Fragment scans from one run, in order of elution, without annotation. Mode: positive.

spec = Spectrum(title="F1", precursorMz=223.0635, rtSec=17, peakList=[(149.0235, 100), (223.0637, 58), (177.0546, 53), (165.0551, 23), (147.9816, 20), (58.0655, 14), (65.0961, 11)])

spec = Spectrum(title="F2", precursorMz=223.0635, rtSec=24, peakList=[(149.0233, 100), (223.0640, 63), (177.0547, 41), (67.0128, 17), (67.0164, 15), (165.0541, 14), (58.0657, 13), (125.9608, 11), (149.9611, 10), (166.0948, 9), (119.0491, 8), (208.9567, 8), (147.9817, 8), (119.9297, 7), (82.9271, 6)])

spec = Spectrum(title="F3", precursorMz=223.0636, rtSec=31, peakList=[(149.0235, 100), (223.0635, 73), (177.0549, 37), (165.0550, 26), (147.9822, 11), (149.9607, 8), (163.0387, 8), (80.0078, 7), (93.0707, 7), (184.2175, 7)])

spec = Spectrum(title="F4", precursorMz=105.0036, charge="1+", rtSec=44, peakList=[(105.0035, 100), (86.9929, 20), (68.9826, 7), (60.0167, 4)])

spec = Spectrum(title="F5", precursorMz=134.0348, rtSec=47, peakList=[(105.0035, 100), (86.9931, 50), (119.0190, 48), (68.9826, 24), (123.0139, 23), (106.0042, 22), (120.0198, 12), (107.0010, 11), (87.9938, 11), (91.0244, 6), (84.9601, 6), (88.9906, 5), (69.9833, 5), (124.0147, 5), (121.0164, 5), (101.0085, 4), (109.0348, 3), (125.0112, 3)])

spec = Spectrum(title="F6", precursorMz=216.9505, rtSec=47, peakList=[(84.9600, 100), (216.9506, 64), (192.9862, 51), (191.9895, 37), (84.0811, 33), (202.9703, 20), (206.9663, 19), (102.9705, 19), (201.9738, 10), (188.9556, 9), (190.9887, 8), (163.9945, 7), (120.9810, 6), (198.9396, 6), (164.9919, 5), (129.1021, 5), (175.1189, 4), (105.0036, 4)])

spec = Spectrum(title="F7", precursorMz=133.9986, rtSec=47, peakList=[(105.0035, 100), (86.9931, 64), (119.0191, 51), (68.9827, 34), (106.0042, 25), (123.0140, 21), (87.9938, 15), (120.0199, 14), (107.0011, 9), (69.9834, 7), (88.9906, 6), (84.9601, 6), (101.0086, 6), (121.0165, 6), (91.0244, 5), (124.0147, 4), (70.9803, 3), (125.0116, 2)])

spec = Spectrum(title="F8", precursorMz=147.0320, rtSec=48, peakList=[(105.0034, 100), (86.9930, 45), (119.0190, 44), (132.9981, 25), (123.0138, 24), (68.9826, 18), (137.0294, 15), (106.0041, 6), (147.0316, 6), (128.0192, 5), (84.9600, 4), (101.0085, 3), (91.0243, 3), (87.9936, 3), (137.0464, 3), (120.0198, 3), (101.0711, 2)])

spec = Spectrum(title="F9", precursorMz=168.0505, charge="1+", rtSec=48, peakList=[(145.0345, 100), (163.0450, 39), (117.0397, 23), (135.0501, 23), (128.0191, 13), (105.0033, 7), (84.0811, 7), (146.0374, 7), (84.9600, 5), (127.0239, 5), (164.0456, 4), (99.0444, 3), (168.0506, 3), (153.0056, 3), (107.0009, 3), (86.9930, 2), (100.0244, 2), (123.0137, 2)])

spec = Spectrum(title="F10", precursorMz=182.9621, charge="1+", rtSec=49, peakList=[(162.9937, 100), (153.0094, 50), (134.9989, 46), (172.9779, 22), (163.9946, 15), (154.0100, 7), (135.9995, 7), (144.9831, 5), (154.9673, 5), (105.0035, 5), (105.0338, 4), (84.9601, 4), (182.9633, 3), (84.0810, 3), (173.9785, 3), (108.9633, 2), (116.9879, 2), (181.0043, 2)])

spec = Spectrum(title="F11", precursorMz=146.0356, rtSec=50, peakList=[(105.0035, 100), (86.9931, 59), (119.0191, 41), (132.9982, 26), (68.9826, 26), (117.0398, 22), (123.0140, 22), (135.0502, 19), (128.0191, 18), (137.0295, 15), (146.0375, 10), (84.9601, 10), (118.0414, 7), (136.0514, 6), (101.0088, 5), (100.0245, 5), (66.0995, 4), (91.0244, 3)])

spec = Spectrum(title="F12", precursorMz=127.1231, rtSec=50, peakList=[(100.0246, 100), (105.0035, 89), (86.9931, 62), (118.0349, 41), (117.0398, 35), (68.9826, 29), (82.0142, 27), (123.0139, 19), (110.0089, 14), (84.0811, 13), (84.9600, 5), (66.9224, 4), (99.0293, 3), (58.9987, 2)])

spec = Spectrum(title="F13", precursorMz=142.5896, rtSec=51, peakList=[(128.0192, 100), (100.0245, 57), (105.0034, 46), (86.9930, 29), (118.0350, 23), (68.9826, 17), (82.0141, 14), (119.0190, 13), (129.0202, 12), (110.0089, 12), (84.9601, 8), (123.0140, 7), (101.0253, 6), (137.0293, 5), (106.0041, 4), (87.9936, 3), (65.9443, 3), (119.0359, 2)])

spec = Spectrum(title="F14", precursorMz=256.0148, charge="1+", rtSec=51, peakList=[(218.9835, 100), (219.9847, 21), (241.9991, 12), (200.9727, 5), (232.9992, 3), (190.9884, 3), (234.9608, 3), (243.0017, 3), (239.1137, 3)])

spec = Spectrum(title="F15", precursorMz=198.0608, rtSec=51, peakList=[(84.9600, 100), (102.9704, 26), (175.0450, 13), (120.9809, 12), (165.0243, 12), (105.0034, 11), (147.0137, 11), (188.9555, 7), (193.0556, 6), (190.9885, 5), (123.0139, 4), (178.9712, 4), (138.9911, 3), (132.9656, 3), (150.9763, 2), (160.9609, 2), (185.0659, 2), (86.9930, 2)])

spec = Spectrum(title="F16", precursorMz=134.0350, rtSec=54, peakList=[(105.0034, 100), (86.9930, 47), (119.0190, 44), (123.0138, 27), (106.0042, 23), (68.9826, 19), (107.0010, 11), (120.0198, 10), (87.9937, 10), (84.9600, 7), (124.0147, 6), (91.0243, 5), (88.9905, 5), (121.0164, 5), (69.9833, 4), (101.0085, 4), (125.0112, 3), (109.0348, 3)])

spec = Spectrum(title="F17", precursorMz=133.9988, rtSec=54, peakList=[(105.0035, 100), (86.9930, 59), (119.0190, 46), (68.9826, 30), (106.0042, 21), (123.0138, 20), (87.9937, 12), (120.0198, 11), (107.0010, 10), (84.9601, 7), (88.9906, 6), (69.9833, 5), (91.0243, 5), (121.0163, 5), (124.0146, 5), (101.0085, 5), (70.9800, 3), (109.0348, 3)])

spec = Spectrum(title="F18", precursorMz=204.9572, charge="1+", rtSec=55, peakList=[(90.9770, 100), (145.0973, 6), (128.0707, 5), (193.9868, 4), (84.0812, 4), (194.9836, 4), (129.1023, 4), (66.0508, 3)])

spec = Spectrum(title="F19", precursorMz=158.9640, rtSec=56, peakList=[(90.9769, 100), (145.0345, 94), (117.0397, 35), (135.0501, 35), (107.0010, 21), (105.0035, 14), (106.0041, 9), (128.0191, 9), (130.0166, 8), (84.9600, 8), (125.0112, 6), (86.9929, 6), (149.0656, 6), (123.0140, 5), (146.0374, 4), (127.0238, 4), (88.9904, 4), (131.0554, 3)])

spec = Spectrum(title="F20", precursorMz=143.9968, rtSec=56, peakList=[(84.9600, 100), (130.0166, 89), (117.0397, 51), (135.0502, 49), (129.0202, 49), (102.0221, 46), (107.0010, 44), (120.0324, 28), (106.0042, 26), (105.0034, 25), (101.0253, 24), (102.9704, 22), (119.0359, 17), (125.0114, 15), (88.9906, 15), (121.0163, 10), (86.9930, 9), (84.0810, 8)])

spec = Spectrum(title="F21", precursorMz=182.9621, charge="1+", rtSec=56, peakList=[(162.9936, 100), (134.9988, 51), (153.0094, 46), (172.9781, 21), (163.9945, 13), (135.9997, 7), (154.0101, 7), (105.0335, 6), (105.0034, 5), (154.9682, 4), (182.9633, 4), (173.9794, 4), (84.9600, 4), (84.0811, 4), (66.9051, 3), (144.9828, 3), (131.9740, 3), (181.0039, 3)])

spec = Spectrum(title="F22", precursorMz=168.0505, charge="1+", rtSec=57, peakList=[(145.0345, 100), (163.0450, 44), (135.0501, 23), (117.0398, 21), (128.0192, 12), (84.0810, 10), (84.9602, 10), (105.0037, 8), (146.0360, 7), (121.0165, 5), (164.0466, 4), (153.0062, 4), (107.0010, 3), (129.1018, 3), (86.9932, 3), (127.0237, 3), (134.9957, 3), (123.0142, 3)])

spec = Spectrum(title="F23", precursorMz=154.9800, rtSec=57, peakList=[(110.0715, 100), (128.0193, 83), (100.0247, 28), (146.0298, 27), (105.0035, 26), (118.0350, 18), (123.0140, 10), (86.9931, 6), (110.0089, 4), (151.0086, 4), (82.0142, 3), (142.0349, 2), (95.0607, 2), (132.9981, 2), (138.0665, 2)])

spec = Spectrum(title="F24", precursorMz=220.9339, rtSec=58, peakList=[(90.9770, 100), (202.9710, 5), (201.9739, 4), (84.0811, 3), (192.9856, 3), (191.9901, 3)])

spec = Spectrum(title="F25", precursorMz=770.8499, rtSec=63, peakList=[(226.9514, 100), (362.9262, 28), (158.9640, 20), (430.9139, 17), (90.9770, 15), (294.9388, 6)])

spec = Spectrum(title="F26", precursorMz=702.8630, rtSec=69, peakList=[(226.9513, 100), (362.9259, 28), (158.9640, 20), (90.9769, 14), (430.9135, 9), (294.9389, 8)])

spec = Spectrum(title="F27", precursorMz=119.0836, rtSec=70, peakList=[(59.0735, 100), (58.0657, 93), (92.9618, 5)])

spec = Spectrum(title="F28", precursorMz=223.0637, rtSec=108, peakList=[(149.0234, 100), (223.0634, 77), (177.0543, 51), (165.0543, 19), (179.9721, 16), (168.9398, 10), (50.9861, 8), (72.0460, 8), (55.0336, 7)])

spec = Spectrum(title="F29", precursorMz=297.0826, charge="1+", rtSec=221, peakList=[(65.9185, 100), (281.0518, 25), (283.0317, 19), (65.9155, 14), (57.9730, 13)])

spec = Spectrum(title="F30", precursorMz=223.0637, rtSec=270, peakList=[(149.0233, 100), (166.0860, 74), (120.0808, 69), (223.0636, 67), (177.0551, 46), (177.1018, 39), (165.0543, 20), (178.1224, 9)])

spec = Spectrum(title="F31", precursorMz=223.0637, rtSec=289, peakList=[(149.0233, 100), (223.0637, 79), (177.0547, 34), (165.0548, 25), (58.0656, 8), (119.0491, 7), (170.0897, 7)])

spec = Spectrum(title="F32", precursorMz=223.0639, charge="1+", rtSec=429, peakList=[(149.0233, 100), (223.0641, 42), (177.0544, 35), (165.0546, 27), (58.0657, 12), (121.0644, 10), (166.0943, 8)])

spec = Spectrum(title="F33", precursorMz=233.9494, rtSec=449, peakList=[(120.0808, 100), (175.1192, 13), (125.9608, 8), (233.9488, 7), (83.9166, 4), (139.0583, 4), (197.8686, 4), (139.8440, 4), (61.0494, 4)])

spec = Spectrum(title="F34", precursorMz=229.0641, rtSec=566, peakList=[(201.0434, 100), (170.0270, 41), (183.0328, 34), (219.0541, 31), (55.9350, 16), (110.0060, 8), (202.0467, 6), (183.9821, 6), (72.9375, 4), (90.9482, 4), (143.0160, 4), (165.9713, 4), (108.9583, 4), (155.9866, 3), (71.9297, 3), (56.9655, 3), (184.0363, 3), (165.0227, 3)])

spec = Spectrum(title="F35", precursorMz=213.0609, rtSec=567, peakList=[(105.0035, 100), (123.0139, 38), (86.9931, 15), (55.9351, 13), (213.0601, 8), (183.9814, 6), (106.0044, 6), (165.9709, 5), (124.0149, 5), (90.9482, 3), (108.9583, 3), (128.0191, 3), (203.0780, 2), (72.9376, 2), (155.9877, 2), (68.9827, 2), (55.8968, 2)])

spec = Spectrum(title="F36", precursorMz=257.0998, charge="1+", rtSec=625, peakList=[(257.0993, 100), (70.0654, 2), (57.0704, 2), (177.1187, 2), (86.0967, 2), (135.1621, 1), (80.9148, 1)])

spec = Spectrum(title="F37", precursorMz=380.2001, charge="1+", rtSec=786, peakList=[(202.0645, 100), (127.0325, 82), (380.2001, 38), (64.9879, 34), (201.0563, 16), (179.1431, 15), (128.0403, 9), (185.0378, 8), (141.0480, 6), (86.0968, 4), (180.1465, 3), (156.0598, 3), (203.0661, 2), (95.0861, 2), (222.0746, 2), (124.9320, 2)])

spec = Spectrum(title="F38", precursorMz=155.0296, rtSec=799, peakList=[(98.9845, 100), (127.0155, 14), (113.0191, 14), (141.0139, 9), (64.9170, 7), (116.9948, 4), (81.0703, 4), (95.0859, 3), (109.1013, 2)])

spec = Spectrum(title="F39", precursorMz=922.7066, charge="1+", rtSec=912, peakList=[(905.6796, 100), (887.6686, 21), (906.6821, 20), (774.5862, 5), (888.6719, 4), (209.1650, 4), (322.2488, 3), (435.3316, 3), (661.4971, 3), (548.4147, 3), (792.5948, 3)])

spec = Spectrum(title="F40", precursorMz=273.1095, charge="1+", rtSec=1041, peakList=[(273.1095, 100), (259.1219, 8), (95.0858, 5), (181.1224, 5), (99.0809, 4), (228.1964, 4), (69.0339, 4), (119.1264, 3), (139.1130, 3), (161.9161, 3), (81.0339, 3), (119.0025, 3), (256.9468, 3), (54.9724, 2), (51.9919, 2)])

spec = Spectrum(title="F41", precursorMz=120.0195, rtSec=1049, peakList=[(105.0035, 100), (91.0545, 55), (106.0044, 32), (88.9528, 27), (86.9932, 21), (84.9600, 15), (107.0010, 12), (92.0575, 8), (106.9634, 8), (68.9827, 7), (87.9937, 7), (120.0202, 7), (55.9349, 6), (102.9704, 5), (91.0244, 5), (60.9581, 5), (93.0700, 4), (65.0387, 4)])

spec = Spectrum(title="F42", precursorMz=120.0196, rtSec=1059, peakList=[(105.0036, 100), (91.0546, 60), (88.9530, 36), (106.0043, 35), (86.9932, 25), (84.9602, 19), (107.0010, 16), (92.0579, 13), (68.9825, 9), (91.0240, 8), (120.0197, 8), (55.9351, 7), (106.9636, 7), (87.9940, 6), (97.0072, 5), (109.0343, 5), (86.9643, 4), (60.9582, 4)])

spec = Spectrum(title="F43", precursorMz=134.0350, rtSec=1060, peakList=[(105.0035, 100), (119.0190, 60), (84.9601, 47), (123.0139, 38), (86.9931, 25), (106.0042, 19), (102.9705, 14), (120.0198, 12), (107.0010, 10), (124.0146, 8), (120.9809, 8), (68.9827, 8), (91.0243, 7), (121.0166, 6), (87.9938, 6), (109.0347, 4), (125.0112, 4), (77.0088, 4)])

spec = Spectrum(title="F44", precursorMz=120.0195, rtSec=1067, peakList=[(105.0035, 100), (91.0546, 56), (106.0041, 35), (88.9528, 35), (86.9933, 30), (107.0010, 15), (84.9602, 14), (68.9827, 10), (92.0578, 8), (86.9558, 7), (77.0087, 7), (60.9584, 5), (87.9940, 5), (90.9487, 5), (101.0093, 5), (60.9884, 5)])

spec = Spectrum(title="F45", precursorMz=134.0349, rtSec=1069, peakList=[(105.0035, 100), (119.0191, 57), (84.9601, 38), (123.0140, 34), (86.9930, 22), (106.0042, 19), (120.0199, 14), (102.9706, 10), (107.0011, 9), (68.9827, 8), (124.0147, 7), (91.0243, 6), (121.0164, 5), (120.9809, 5), (109.0350, 4), (87.9937, 4), (125.0110, 3), (101.0085, 3)])

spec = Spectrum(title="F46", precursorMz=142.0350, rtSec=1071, peakList=[(128.0193, 100), (113.9638, 60), (100.0246, 56), (105.0035, 45), (131.9742, 45), (118.0350, 33), (72.9376, 33), (113.0191, 32), (90.9479, 20), (123.0138, 19), (84.9600, 18), (127.0348, 15), (56.9428, 14), (86.9929, 11), (119.0189, 10), (102.9703, 6), (108.9585, 6), (99.0035, 6)])

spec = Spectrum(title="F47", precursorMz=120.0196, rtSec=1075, peakList=[(105.0035, 100), (91.0546, 57), (88.9529, 28), (106.0040, 25), (86.9932, 18), (84.9600, 14), (107.0008, 12), (68.9824, 10), (120.0199, 9), (106.9632, 8), (92.0578, 6), (72.9375, 5), (102.9699, 5), (97.0081, 5), (87.9939, 4), (88.9909, 4), (58.9841, 4), (55.9349, 4)])

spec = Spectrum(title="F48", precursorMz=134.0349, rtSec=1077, peakList=[(105.0035, 100), (119.0191, 51), (84.9601, 42), (123.0139, 39), (86.9930, 23), (106.0042, 21), (120.0199, 13), (102.9705, 13), (107.0011, 10), (68.9826, 9), (124.0146, 9), (91.0243, 7), (120.9811, 6), (121.0164, 6), (87.9937, 5), (125.0114, 4), (109.0348, 4), (128.0194, 3)])

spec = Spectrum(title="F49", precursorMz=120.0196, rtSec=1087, peakList=[(105.0035, 100), (91.0546, 53), (106.0042, 38), (88.9530, 31), (86.9931, 19), (84.9601, 18), (107.0010, 16), (67.0224, 13), (106.9632, 11), (120.0198, 11), (68.9826, 9), (92.0578, 9), (102.9706, 7), (91.0244, 6), (86.9563, 5), (60.9137, 4), (56.9652, 4), (86.9883, 4)])

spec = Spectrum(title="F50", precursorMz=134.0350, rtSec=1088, peakList=[(105.0036, 100), (119.0191, 53), (84.9601, 41), (123.0140, 34), (86.9931, 24), (106.0043, 21), (120.0199, 12), (102.9705, 11), (107.0011, 9), (68.9827, 8), (124.0149, 8), (120.9810, 7), (91.0243, 6), (121.0167, 6), (87.9938, 5), (109.0349, 4), (125.0114, 4), (101.0083, 3)])

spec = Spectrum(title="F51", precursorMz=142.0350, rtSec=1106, peakList=[(128.0192, 100), (113.9638, 65), (131.9742, 49), (105.0035, 46), (100.0246, 45), (72.9376, 36), (118.0350, 31), (90.9480, 25), (113.0192, 21), (84.9600, 19), (123.0138, 18), (86.9931, 12), (56.9428, 12), (127.0345, 12), (119.0190, 10), (108.9584, 7), (110.0089, 6), (129.0204, 6)])

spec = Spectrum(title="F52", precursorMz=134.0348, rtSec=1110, peakList=[(105.0034, 100), (119.0190, 54), (84.9600, 43), (123.0138, 37), (86.9930, 23), (106.0041, 20), (102.9704, 14), (120.0197, 11), (107.0010, 9), (68.9826, 9), (124.0146, 7), (91.0243, 6), (121.0164, 6), (120.9807, 6), (87.9937, 5), (109.0350, 5), (125.0108, 4), (101.0086, 3)])

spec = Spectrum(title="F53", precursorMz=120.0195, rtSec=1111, peakList=[(105.0036, 100), (91.0545, 53), (106.0044, 42), (88.9530, 33), (86.9931, 22), (84.9600, 18), (107.0011, 16), (120.0202, 10), (106.9634, 9), (68.9826, 9), (87.9939, 8), (55.9349, 7), (91.0245, 7), (97.0079, 7), (92.0580, 6), (109.0354, 5), (57.0105, 5), (98.0984, 5)])

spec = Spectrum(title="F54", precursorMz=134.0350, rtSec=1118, peakList=[(105.0034, 100), (119.0190, 57), (84.9600, 43), (123.0139, 39), (86.9930, 23), (106.0042, 20), (120.0198, 13), (102.9704, 12), (107.0010, 10), (68.9826, 9), (124.0145, 7), (121.0164, 7), (120.9808, 7), (91.0243, 7), (109.0348, 5), (125.0114, 4), (87.9937, 3), (128.0192, 3)])

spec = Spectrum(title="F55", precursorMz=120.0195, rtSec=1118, peakList=[(105.0035, 100), (91.0546, 48), (88.9529, 32), (106.0041, 29), (86.9930, 25), (84.9600, 18), (107.0012, 13), (68.9826, 9), (106.9634, 7), (86.9560, 7), (120.0198, 6), (92.0580, 5), (55.9349, 5), (111.0231, 5), (102.9705, 5), (87.9939, 4), (91.0241, 4), (86.9643, 4)])

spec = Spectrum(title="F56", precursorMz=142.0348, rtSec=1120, peakList=[(128.0193, 100), (113.9639, 62), (105.0035, 52), (100.0246, 49), (131.9743, 46), (72.9376, 35), (118.0351, 33), (113.0191, 24), (90.9480, 21), (123.0138, 18), (84.9601, 16), (127.0346, 13), (86.9931, 13), (56.9429, 13), (119.0190, 12), (108.9585, 7), (129.0203, 6), (99.0035, 6)])

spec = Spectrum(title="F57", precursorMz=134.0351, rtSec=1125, peakList=[(105.0035, 100), (119.0190, 57), (84.9601, 41), (123.0139, 39), (86.9930, 26), (106.0042, 20), (120.0198, 12), (102.9705, 12), (107.0011, 10), (124.0148, 9), (68.9826, 8), (120.9809, 7), (91.0244, 6), (87.9937, 5), (121.0164, 5), (109.0349, 4), (125.0108, 3), (101.0084, 3)])

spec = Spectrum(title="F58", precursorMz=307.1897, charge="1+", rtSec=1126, peakList=[(99.0807, 100), (307.1877, 88), (71.0860, 86), (243.1741, 77), (289.2162, 56), (145.1014, 55), (289.1798, 42), (173.0962, 40), (271.1704, 28), (67.0546, 23), (225.1635, 21), (155.0854, 20), (105.0699, 20), (127.1116, 19), (151.1122, 19), (111.0443, 16), (297.1005, 16), (143.0851, 16)])

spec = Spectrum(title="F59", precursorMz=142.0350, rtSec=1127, peakList=[(128.0193, 100), (113.9638, 62), (100.0246, 50), (105.0035, 48), (131.9742, 48), (72.9376, 35), (118.0350, 33), (113.0191, 27), (84.9601, 24), (90.9480, 24), (123.0140, 18), (56.9428, 13), (86.9930, 13), (127.0347, 12), (119.0190, 11), (102.9706, 7), (129.0205, 6), (99.0034, 6)])

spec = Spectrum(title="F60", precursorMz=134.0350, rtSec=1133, peakList=[(105.0035, 100), (119.0191, 53), (123.0139, 39), (84.9601, 38), (86.9931, 25), (106.0042, 20), (120.0199, 13), (102.9705, 11), (107.0011, 10), (68.9827, 9), (124.0147, 8), (91.0244, 7), (121.0163, 5), (87.9938, 5), (120.9810, 5), (109.0348, 4), (125.0111, 4), (128.0192, 3)])

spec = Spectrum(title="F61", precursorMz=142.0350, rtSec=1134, peakList=[(128.0193, 100), (113.9639, 75), (131.9743, 54), (100.0247, 54), (105.0036, 51), (72.9376, 36), (118.0350, 34), (113.0192, 27), (90.9481, 25), (84.9602, 19), (123.0138, 18), (56.9429, 15), (86.9931, 14), (127.0347, 14), (119.0191, 12), (66.0808, 11), (108.9582, 8), (110.0089, 7)])

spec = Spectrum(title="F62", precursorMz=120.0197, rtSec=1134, peakList=[(105.0035, 100), (91.0545, 41), (88.9530, 26), (106.0044, 25), (86.9930, 19), (84.9603, 17), (107.0010, 15), (106.9635, 8), (87.9940, 7), (102.9706, 7), (92.0578, 6), (120.0199, 6), (68.9825, 6), (111.0235, 5), (93.0701, 5), (87.9563, 4), (60.9582, 4), (86.9636, 4)])

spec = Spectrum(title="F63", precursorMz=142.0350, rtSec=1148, peakList=[(128.0193, 100), (113.9638, 67), (131.9742, 51), (100.0246, 50), (105.0035, 48), (72.9376, 36), (118.0350, 35), (90.9480, 25), (113.0192, 25), (84.9601, 21), (123.0138, 16), (56.9429, 16), (86.9930, 13), (127.0346, 10), (119.0189, 10), (108.9585, 7), (129.0205, 7), (102.9705, 6)])

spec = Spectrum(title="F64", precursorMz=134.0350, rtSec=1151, peakList=[(105.0035, 100), (119.0190, 56), (84.9600, 42), (123.0139, 36), (86.9930, 23), (106.0042, 20), (120.0198, 14), (102.9705, 11), (107.0010, 10), (68.9826, 8), (124.0146, 8), (120.9809, 7), (91.0243, 6), (121.0166, 5), (87.9937, 4), (109.0347, 4), (125.0111, 4), (128.0193, 3)])

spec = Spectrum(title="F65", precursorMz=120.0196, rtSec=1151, peakList=[(105.0034, 100), (91.0545, 54), (88.9528, 33), (106.0041, 29), (86.9930, 25), (107.0010, 16), (84.9600, 14), (68.9825, 12), (92.0577, 10), (120.0195, 9), (106.9632, 9), (60.9580, 6), (87.9938, 5), (102.9705, 5), (93.0697, 4), (86.9645, 4), (60.9095, 4)])

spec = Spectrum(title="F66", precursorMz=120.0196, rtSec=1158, peakList=[(105.0035, 100), (91.0545, 40), (88.9529, 29), (106.0042, 29), (86.9932, 23), (107.0011, 13), (84.9600, 12), (106.9634, 10), (120.0201, 9), (68.9826, 8), (60.9583, 7), (87.9937, 6), (55.9349, 5), (88.9907, 5), (56.9654, 5), (97.0077, 4), (102.9705, 4), (86.9561, 4)])

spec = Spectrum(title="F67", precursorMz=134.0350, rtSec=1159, peakList=[(105.0035, 100), (119.0191, 56), (123.0139, 39), (84.9601, 30), (86.9931, 25), (106.0042, 19), (120.0198, 13), (68.9827, 10), (102.9705, 9), (107.0011, 9), (124.0148, 7), (91.0243, 7), (121.0163, 5), (120.9809, 4), (87.9938, 4), (109.0349, 4), (125.0111, 4), (77.0086, 3)])

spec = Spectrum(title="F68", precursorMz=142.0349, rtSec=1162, peakList=[(128.0193, 100), (113.9638, 73), (131.9742, 53), (100.0246, 49), (105.0035, 47), (72.9376, 36), (118.0350, 32), (113.0190, 25), (90.9481, 24), (84.9601, 23), (123.0140, 14), (86.9931, 13), (56.9428, 12), (119.0191, 11), (127.0345, 10), (108.9583, 8), (99.0036, 7), (110.0089, 6)])

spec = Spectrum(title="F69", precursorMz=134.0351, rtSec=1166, peakList=[(105.0036, 100), (119.0191, 54), (84.9601, 38), (123.0140, 35), (86.9931, 25), (106.0043, 20), (120.0199, 12), (102.9706, 10), (107.0012, 9), (68.9827, 8), (124.0148, 7), (91.0245, 6), (121.0165, 6), (120.9811, 5), (87.9937, 4), (109.0350, 4), (101.0087, 3), (77.0090, 3)])

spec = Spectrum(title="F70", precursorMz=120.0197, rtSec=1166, peakList=[(105.0035, 100), (91.0545, 37), (106.0042, 33), (88.9530, 27), (86.9931, 24), (107.0012, 14), (84.9600, 12), (106.9633, 11), (68.9825, 10), (87.9939, 10), (120.0201, 7), (111.0229, 5), (60.9583, 5), (92.0580, 4), (86.9560, 4), (86.9645, 4), (93.0705, 3), (91.0237, 3)])

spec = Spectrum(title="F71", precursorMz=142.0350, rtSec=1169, peakList=[(128.0193, 100), (113.9638, 72), (131.9742, 52), (100.0246, 50), (105.0035, 50), (72.9376, 34), (118.0350, 33), (90.9480, 23), (113.0191, 22), (84.9600, 21), (123.0139, 20), (56.9428, 14), (86.9931, 14), (127.0344, 11), (119.0192, 11), (108.9585, 9), (110.0088, 6), (129.0207, 6)])

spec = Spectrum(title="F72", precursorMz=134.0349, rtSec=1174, peakList=[(105.0035, 100), (119.0190, 56), (84.9600, 42), (123.0138, 39), (86.9930, 24), (106.0042, 20), (120.0198, 15), (102.9704, 11), (107.0010, 9), (124.0148, 8), (68.9826, 8), (121.0163, 6), (91.0244, 6), (120.9808, 6), (109.0347, 5), (125.0112, 4), (87.9937, 4), (101.0086, 2)])

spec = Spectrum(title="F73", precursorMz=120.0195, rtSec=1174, peakList=[(105.0035, 100), (91.0545, 40), (88.9528, 31), (106.0042, 30), (86.9931, 27), (107.0010, 15), (84.9600, 15), (106.9634, 11), (86.9557, 8), (120.0196, 8), (97.0078, 8), (68.9825, 7), (87.9938, 7), (88.9906, 5), (93.0701, 5), (92.0578, 5), (91.0241, 5), (60.9582, 5)])

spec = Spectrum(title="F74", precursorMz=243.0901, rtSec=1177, peakList=[(233.1059, 100), (65.9739, 12), (215.0952, 10), (84.9601, 8), (234.1096, 6), (197.0859, 6), (56.9654, 5), (198.2214, 5), (57.0704, 4), (71.0860, 4), (102.9705, 2), (76.0400, 2)])

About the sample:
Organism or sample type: Pavona decussata
Acquired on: ThermoTM Q-ExactiveTM mass spectrometer
Preparation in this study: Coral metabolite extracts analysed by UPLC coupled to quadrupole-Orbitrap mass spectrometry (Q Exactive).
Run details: material: coral
Dataset: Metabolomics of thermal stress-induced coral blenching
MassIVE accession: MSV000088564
